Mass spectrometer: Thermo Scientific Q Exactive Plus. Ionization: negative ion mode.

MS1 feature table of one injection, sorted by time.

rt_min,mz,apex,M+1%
13.41,604.2849,8.2e4,21
13.41,514.3152,8.2e4,-
13.41,859.6539,7.7e4,-
13.41,285.2082,1.1e5,-
13.42,725.3986,2.0e5,33
13.42,729.1348,1.3e5,27
13.42,370.2975,1.2e5,-
13.42,399.2876,8.5e4,-
13.42,541.3218,8.3e4,-
13.43,742.1502,5.1e5,-
13.43,439.2480,2.9e5,23
13.43,652.1444,1.5e5,-
13.43,937.2753,9.4e4,44
13.43,80.5756,9.4e4,-
13.44,635.1538,6.9e5,20
13.44,674.1649,3.3e5,24
13.44,485.1173,2.3e5,33
13.44,561.3298,2.2e5,33
13.45,621.1268,4.8e5,34
13.45,1197.2795,3.3e5,67
13.45,259.1924,1.8e5,-
13.45,645.0282,1.7e5,-
13.45,389.1984,1.3e5,-
13.45,316.9487,1.1e5,-
13.45,394.8919,1.1e5,-
13.45,647.0252,9.7e4,-
13.45,381.2660,8.7e4,-
13.45,611.0979,7.7e4,-
13.46,745.1829,1.6e5,-
13.46,793.1706,1.3e5,24
13.46,715.1311,1.1e5,-
13.46,80.0120,1.1e5,-
13.46,784.2165,9.2e4,32
13.46,727.1665,7.5e4,-
13.47,269.2133,3.6e5,16
13.47,472.3661,9.8e4,25
13.47,478.2955,9.1e4,21
13.48,247.1712,8.2e5,15
13.48,699.1667,6.9e5,-
13.48,828.2078,6.6e5,30
13.48,303.2188,5.1e5,19
13.48,738.1778,4.4e5,30
13.48,716.1574,2.3e5,-
13.48,311.1849,1.1e5,-
13.48,371.2063,8.8e4,-
13.48,469.2587,8.5e4,27
13.50,347.2451,7.7e5,20
13.50,806.1863,3.4e5,24
13.50,499.3116,2.9e5,31
13.50,523.3499,1.1e5,-
13.50,857.2103,1.1e5,26
13.50,779.1663,9.3e4,-
13.50,415.2328,8.5e4,-
13.50,504.2727,8.0e4,-
13.51,391.2715,6.6e5,21
13.51,435.2978,4.0e5,21
13.51,479.3235,2.7e5,29
13.51,639.3982,1.1e5,-
13.51,293.2133,8.8e4,21
13.51,462.1820,8.5e4,23
13.53,853.2347,7.0e5,30
13.53,763.2014,4.4e5,-
13.53,802.2136,3.6e5,25
13.53,892.2481,3.3e5,34
13.53,870.2260,2.2e5,29
13.53,780.1928,1.9e5,-
13.53,873.2588,9.3e4,-
13.53,843.2053,7.7e4,-
13.54,597.1346,4.9e5,22
13.54,636.1454,1.3e5,22
13.54,614.1246,7.0e4,-
13.55,561.3296,3.3e5,33
13.55,827.2160,2.9e5,-
13.55,866.2532,2.5e5,31
13.55,307.1234,2.1e5,-
13.55,844.2320,1.4e5,-
13.55,373.0463,1.4e5,-
13.55,537.3299,1.4e5,-
13.55,934.2422,1.4e5,27
13.55,399.2875,1.3e5,-
13.55,495.2813,8.6e4,34
13.55,313.2395,7.1e4,-
13.56,917.2510,4.6e5,32
13.56,956.2462,2.1e5,36
13.56,625.3458,1.8e5,33
13.56,276.1976,1.8e5,-
13.56,368.2817,1.1e5,-
13.56,493.3039,1.1e5,-
13.56,466.2953,9.1e4,-
13.56,937.2759,8.2e4,35
13.58,617.4779,4.9e5,41
13.58,700.1581,4.8e5,25
13.58,595.4961,4.8e5,-
13.58,433.2196,4.4e5,20
13.58,343.2501,3.3e5,18
13.58,385.3084,3.1e5,-
13.58,981.2484,2.8e5,34
13.58,404.2430,2.7e5,25
13.58,397.1695,2.4e5,24
13.58,472.2307,2.3e5,19
